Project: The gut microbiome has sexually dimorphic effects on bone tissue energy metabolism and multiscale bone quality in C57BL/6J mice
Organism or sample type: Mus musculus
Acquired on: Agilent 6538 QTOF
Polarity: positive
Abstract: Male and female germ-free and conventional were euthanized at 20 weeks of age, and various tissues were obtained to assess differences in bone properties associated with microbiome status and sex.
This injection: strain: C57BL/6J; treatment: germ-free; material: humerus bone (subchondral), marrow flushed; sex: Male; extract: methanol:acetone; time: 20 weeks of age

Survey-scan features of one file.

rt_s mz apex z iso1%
305 726.417 2.6e4 2 67
305 715.957 1.6e4 2 68
307 150.012 2.2e4 - -
307 436.209 1.6e4 2 31
307 849.434 1.5e4 1 43
308 428.227 7.0e4 2 47
308 833.464 4.0e4 1 40
312 409.276 1.2e4 - -
313 371.320 1.7e4 1 21
313 393.302 1.2e4 - -
313 154.021 1.2e4 - -
315 116.069 9.1e4 1 7
315 160.031 4.2e4 - -
315 138.048 1.8e4 - -
315 836.529 1.1e4 1 57
316 343.287 2.6e4 1 25
316 365.273 2.3e4 1 22
316 381.243 1.9e4 1 19
316 240.230 1.3e4 - -
318 740.441 4.1e4 2 64
318 748.431 1.5e4 2 86
318 501.294 1.2e4 3 80
318 737.964 1.2e4 2 63
322 450.237 6.5e4 2 46
322 458.228 1.2e4 2 52
323 877.485 2.3e4 1 46
327 158.114 1.2e5 1 10
327 191.038 4.8e4 1 8
328 130.048 2.4e4 - -
328 135.923 1.3e4 - -
330 762.453 2.0e4 2 85
331 144.099 1.5e5 1 8
333 466.326 1.5e4 1 27
333 464.308 1.3e4 1 30
335 438.289 3.6e4 1 29
337 118.082 8.3e5 1 6
337 140.066 8.1e4 1 7
337 526.282 7.6e4 1 32
337 472.247 5.7e4 2 48
337 257.141 4.0e4 - -
337 156.039 3.1e4 - -
337 921.509 1.6e4 1 41
337 480.239 1.1e4 - -
338 502.284 3.3e4 1 32
338 548.264 1.6e4 - -
341 784.467 1.2e4 2 83
342 480.300 2.2e4 1 27
342 504.297 1.4e4 1 27
342 478.282 1.3e4 1 29
343 482.314 5.6e4 1 26
345 138.101 8.1e4 1 11
346 454.283 2.3e4 1 24
350 494.264 5.9e4 2 51
350 502.253 1.1e4 2 44
352 192.097 1.6e4 - -
353 878.557 1.3e4 1 60
357 451.160 7.0e4 1 21
357 473.140 6.3e4 1 23
357 495.123 1.7e4 1 20
357 854.557 1.7e4 1 54
357 452.158 1.4e4 - -
358 124.152 2.9e4 - -
358 856.573 2.3e4 1 56
358 852.538 1.7e4 1 57
358 790.566 1.1e4 1 47
360 830.555 1.1e5 1 47
360 834.589 1.1e5 1 51
360 832.571 7.0e4 1 47
360 818.591 1.1e4 1 51
361 806.556 4.7e5 1 51
361 828.542 9.0e4 1 51
361 810.591 6.3e4 1 50
361 794.591 3.3e4 1 54
362 782.559 1.8e5 1 47
362 804.542 5.1e4 1 46
362 478.320 2.9e4 1 25
362 792.582 2.2e4 1 54
364 516.277 7.5e4 2 56
364 768.583 4.2e4 1 48
364 524.265 1.3e4 - -
364 559.995 1.1e4 - -
365 784.574 6.9e4 1 44
365 786.592 5.6e4 1 44
367 756.540 1.4e4 1 48
368 758.560 1.6e5 1 44
368 760.572 1.1e5 1 42
368 780.546 3.2e4 1 53
369 744.582 3.4e4 - -
369 732.542 3.3e4 1 40
369 746.596 2.2e4 - -
371 734.557 1.9e4 1 50
373 220.064 1.1e4 - -
376 538.285 5.1e4 1 24
376 111.940 1.1e4 - -
377 538.794 3.6e4 2 34
379 535.811 1.1e4 - -
380 124.963 2.4e4 - -
386 100.953 4.8e4 - -
391 560.300 6.3e4 2 49
391 557.825 1.3e4 2 60
